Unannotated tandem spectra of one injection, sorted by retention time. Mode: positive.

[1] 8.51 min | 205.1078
- WEAK [0-10%]: 87.0448
- MEDIUM [10-40%]: 153.0037; 155.0192; 197.0664
- STRONG [40-100%]: 171.0142

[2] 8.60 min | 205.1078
- WEAK [0-10%]: 87.0447
- MEDIUM [10-40%]: 153.0037; 155.0193; 197.0663
- STRONG [40-100%]: 171.0142

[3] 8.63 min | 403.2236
- WEAK [0-10%]: 56.9395; 127.1183
- MEDIUM [10-40%]: 74.0970; 220.9382; 302.1016
- STRONG [40-100%]: 284.0923

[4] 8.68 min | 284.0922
- WEAK [0-10%]: 56.0659; 61.9294; 155.9521; 200.1071; 203.8538; 220.0066; 224.0499; 228.1015; 269.9796
- STRONG [40-100%]: 284.0920

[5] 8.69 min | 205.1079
- MEDIUM [10-40%]: 153.0036; 155.0193; 197.0663
- STRONG [40-100%]: 171.0142

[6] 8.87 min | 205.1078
- MEDIUM [10-40%]: 153.0036; 155.0193; 197.0663
- STRONG [40-100%]: 171.0142

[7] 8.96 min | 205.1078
- MEDIUM [10-40%]: 153.0037; 155.0192; 197.0663
- STRONG [40-100%]: 171.0142

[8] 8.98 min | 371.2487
- WEAK [0-10%]: 137.1261; 224.1989
- MEDIUM [10-40%]: 73.0474; 91.0580; 268.2642; 285.0102; 355.2164; 356.2253
- STRONG [40-100%]: 371.2484

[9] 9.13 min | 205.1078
- MEDIUM [10-40%]: 153.0037; 155.0192; 197.0663
- STRONG [40-100%]: 171.0141

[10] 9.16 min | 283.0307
- WEAK [0-10%]: 222.8642
- MEDIUM [10-40%]: 89.0605; 220.0136; 220.0377; 226.0475; 266.9990
- STRONG [40-100%]: 268.9788

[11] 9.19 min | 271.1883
- WEAK [0-10%]: 86.0606; 95.0864; 108.0450; 119.0497
- MEDIUM [10-40%]: 156.0115
- STRONG [40-100%]: 271.1885

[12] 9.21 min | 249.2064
- WEAK [0-10%]: 54.9552; 84.9602; 96.0567; 149.0235; 191.0072; 200.9812; 226.0430; 238.9559
- MEDIUM [10-40%]: 57.0706; 219.8323
- STRONG [40-100%]: 59.0500

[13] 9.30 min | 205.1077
- MEDIUM [10-40%]: 153.0036; 155.0192; 197.0662
- STRONG [40-100%]: 171.0140

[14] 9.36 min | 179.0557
- WEAK [0-10%]: 153.0032
- MEDIUM [10-40%]: 155.0193
- STRONG [40-100%]: 171.0141

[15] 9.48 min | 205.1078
- MEDIUM [10-40%]: 153.0037; 155.0193; 197.0664
- STRONG [40-100%]: 171.0142

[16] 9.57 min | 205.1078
- MEDIUM [10-40%]: 153.0036; 155.0192; 197.0663
- STRONG [40-100%]: 171.0141

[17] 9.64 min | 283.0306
- WEAK [0-10%]: 55.0013; 55.0332; 67.9837; 89.0606; 155.1105; 200.2231; 265.8985; 272.7062
- MEDIUM [10-40%]: 224.2122; 267.0011
- STRONG [40-100%]: 268.9783

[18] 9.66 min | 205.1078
- MEDIUM [10-40%]: 153.0036; 155.0192; 197.0661
- STRONG [40-100%]: 171.0141

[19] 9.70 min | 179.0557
- MEDIUM [10-40%]: 153.0038; 155.0193
- STRONG [40-100%]: 171.0143

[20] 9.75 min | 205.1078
- MEDIUM [10-40%]: 153.0037; 155.0193; 197.0664
- STRONG [40-100%]: 171.0142

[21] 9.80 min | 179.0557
- MEDIUM [10-40%]: 153.0036; 155.0192
- STRONG [40-100%]: 171.0141

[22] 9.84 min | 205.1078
- MEDIUM [10-40%]: 153.0036; 155.0193; 197.0663
- STRONG [40-100%]: 171.0142

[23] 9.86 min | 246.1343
- WEAK [0-10%]: 75.0525; 95.1014; 130.1374; 137.0095; 226.8943
- MEDIUM [10-40%]: 153.0035; 155.0185; 220.8578; 223.1185
- STRONG [40-100%]: 171.0141; 197.0663

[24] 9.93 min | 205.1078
- MEDIUM [10-40%]: 153.0035; 155.0192; 197.0663
- STRONG [40-100%]: 171.0141

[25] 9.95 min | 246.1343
- WEAK [0-10%]: 63.9137; 181.0703; 212.2166; 225.8966; 226.8942
- MEDIUM [10-40%]: 153.0038; 155.0186; 220.8591; 223.1177
- STRONG [40-100%]: 171.0140; 197.0663

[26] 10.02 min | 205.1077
- MEDIUM [10-40%]: 153.0036; 155.0192; 197.0663
- STRONG [40-100%]: 171.0141

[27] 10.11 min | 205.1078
- MEDIUM [10-40%]: 153.0036; 155.0192; 197.0662
- STRONG [40-100%]: 171.0141

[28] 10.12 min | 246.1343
- WEAK [0-10%]: 141.8359; 149.0801; 220.8475; 220.8703; 224.9138
- MEDIUM [10-40%]: 153.0043; 155.0194; 179.0559; 181.0721; 223.1174
- STRONG [40-100%]: 171.0142; 197.0664

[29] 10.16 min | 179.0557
- MEDIUM [10-40%]: 153.0035; 155.0192
- STRONG [40-100%]: 171.0142

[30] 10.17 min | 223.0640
- WEAK [0-10%]: 73.0474; 179.0557; 181.0710; 219.1246; 219.1489
- MEDIUM [10-40%]: 91.0579; 153.0038; 155.0194; 207.0324; 209.0116
- STRONG [40-100%]: 171.0141; 197.0662; 223.0638

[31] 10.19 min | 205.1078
- MEDIUM [10-40%]: 153.0036; 155.0192; 197.0663
- STRONG [40-100%]: 171.0141

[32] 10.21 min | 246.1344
- WEAK [0-10%]: 103.1318; 137.0086; 226.8935
- MEDIUM [10-40%]: 153.0039; 155.0196; 179.0564; 220.8654; 223.1190
- STRONG [40-100%]: 171.0142; 197.0663

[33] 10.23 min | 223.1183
- WEAK [0-10%]: 179.0555; 181.0715
- MEDIUM [10-40%]: 73.0474; 91.0582; 153.0038; 155.0190; 207.0317; 209.0124; 223.1171
- STRONG [40-100%]: 171.0142; 197.0663

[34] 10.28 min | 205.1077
- MEDIUM [10-40%]: 153.0036; 155.0192; 197.0663
- STRONG [40-100%]: 171.0141

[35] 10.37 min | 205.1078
- MEDIUM [10-40%]: 153.0036; 155.0193; 197.0658
- STRONG [40-100%]: 171.0141

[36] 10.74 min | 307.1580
- WEAK [0-10%]: 78.9957; 231.0173; 248.9903; 255.0539
- MEDIUM [10-40%]: 197.0115; 198.9915; 213.0065; 225.0446; 230.9820; 232.9964; 239.0600; 241.0392; 247.0137; 257.0334
- STRONG [40-100%]: 214.9860; 229.0016

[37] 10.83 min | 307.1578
- WEAK [0-10%]: 134.0963; 210.9904; 219.1384; 224.2044; 230.9811; 231.0187; 248.9906; 275.0438; 283.0872
- MEDIUM [10-40%]: 197.0122; 198.9913; 213.0069; 225.0429; 232.9955; 239.0595; 241.0385; 247.0121; 255.0537; 257.0335; 307.1577
- STRONG [40-100%]: 214.9862; 229.0016

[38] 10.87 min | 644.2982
- MEDIUM [10-40%]: 219.0439; 286.1078
- STRONG [40-100%]: 268.0971

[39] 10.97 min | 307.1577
- WEAK [0-10%]: 210.9917; 222.8369; 229.0277; 230.9811; 231.0182; 248.9922; 255.0533; 267.0890; 283.0836; 307.1576
- MEDIUM [10-40%]: 197.0120; 198.9908; 225.0440; 232.9971; 239.0593; 241.0390; 247.0124; 257.0331
- STRONG [40-100%]: 213.0068; 214.9861; 229.0018

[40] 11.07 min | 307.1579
- WEAK [0-10%]: 134.0967; 217.0011; 230.9804; 248.9910; 255.0537; 267.0894; 275.0426
- MEDIUM [10-40%]: 197.0117; 198.9913; 213.0066; 225.0427; 232.9969; 239.0591; 241.0391; 247.0125; 257.0329; 307.1567
- STRONG [40-100%]: 214.9859; 229.0018

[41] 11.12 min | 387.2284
- WEAK [0-10%]: 57.0279; 153.1654; 169.0354; 303.3164
- MEDIUM [10-40%]: 74.0971; 286.1075
- STRONG [40-100%]: 268.0971

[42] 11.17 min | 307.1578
- WEAK [0-10%]: 210.9911; 230.9816; 231.0168; 248.9911; 267.0908; 275.0429
- MEDIUM [10-40%]: 197.0117; 198.9910; 213.0067; 225.0432; 232.9963; 239.0588; 241.0382; 247.0123; 255.0541; 257.0333; 307.1578
- STRONG [40-100%]: 214.9859; 229.0017

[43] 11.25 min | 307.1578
- WEAK [0-10%]: 210.9919; 217.0013; 229.0280; 230.9807; 231.0171; 248.9914; 275.0435
- MEDIUM [10-40%]: 197.0119; 198.9914; 213.0069; 225.0431; 232.9968; 239.0590; 241.0379; 247.0123; 255.0535; 257.0331; 307.1548
- STRONG [40-100%]: 214.9859; 229.0018

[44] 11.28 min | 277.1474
- WEAK [0-10%]: 91.0580
- MEDIUM [10-40%]: 73.0474; 251.0949
- STRONG [40-100%]: 209.0483

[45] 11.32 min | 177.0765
- WEAK [0-10%]: 91.0580; 93.0372; 155.0191
- MEDIUM [10-40%]: 151.0241; 171.0143
- STRONG [40-100%]: 169.0349

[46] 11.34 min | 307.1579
- WEAK [0-10%]: 210.9907; 230.9815; 231.0169; 248.9913; 267.0895; 275.0431; 283.0835; 307.1570
- MEDIUM [10-40%]: 197.0120; 198.9912; 213.0066; 225.0430; 232.9966; 239.0591; 241.0378; 247.0123; 255.0527; 257.0323
- STRONG [40-100%]: 214.9861; 229.0017

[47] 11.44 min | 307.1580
- WEAK [0-10%]: 210.9904; 217.0013; 230.9806; 231.0167; 248.9918; 252.0178; 275.0427
- MEDIUM [10-40%]: 197.0119; 198.9911; 225.0429; 232.9968; 239.0591; 241.0380; 247.0124; 255.0545; 257.0330; 307.1565
- STRONG [40-100%]: 213.0069; 214.9861; 229.0018

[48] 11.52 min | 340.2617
- MEDIUM [10-40%]: 57.0707
- STRONG [40-100%]: 74.0971; 98.9847

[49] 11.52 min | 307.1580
- WEAK [0-10%]: 210.9909; 217.8093; 230.9810; 231.0168; 248.9916; 267.0900; 275.0430
- MEDIUM [10-40%]: 197.0119; 198.9912; 225.0431; 232.9967; 239.0587; 241.0379; 247.0121; 255.0535; 257.0329; 307.1577
- STRONG [40-100%]: 213.0069; 214.9861; 229.0018

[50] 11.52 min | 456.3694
- WEAK [0-10%]: 63.9046; 66.9494; 433.3578
- MEDIUM [10-40%]: 74.0970; 153.0038; 155.0195; 197.0665; 218.0641
- STRONG [40-100%]: 171.0142

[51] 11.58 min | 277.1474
- WEAK [0-10%]: 73.0475; 211.0639
- MEDIUM [10-40%]: 91.0581; 251.0952
- STRONG [40-100%]: 209.0483

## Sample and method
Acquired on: Q Exactive HF
Run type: pooled QC
Method: native setup
Project: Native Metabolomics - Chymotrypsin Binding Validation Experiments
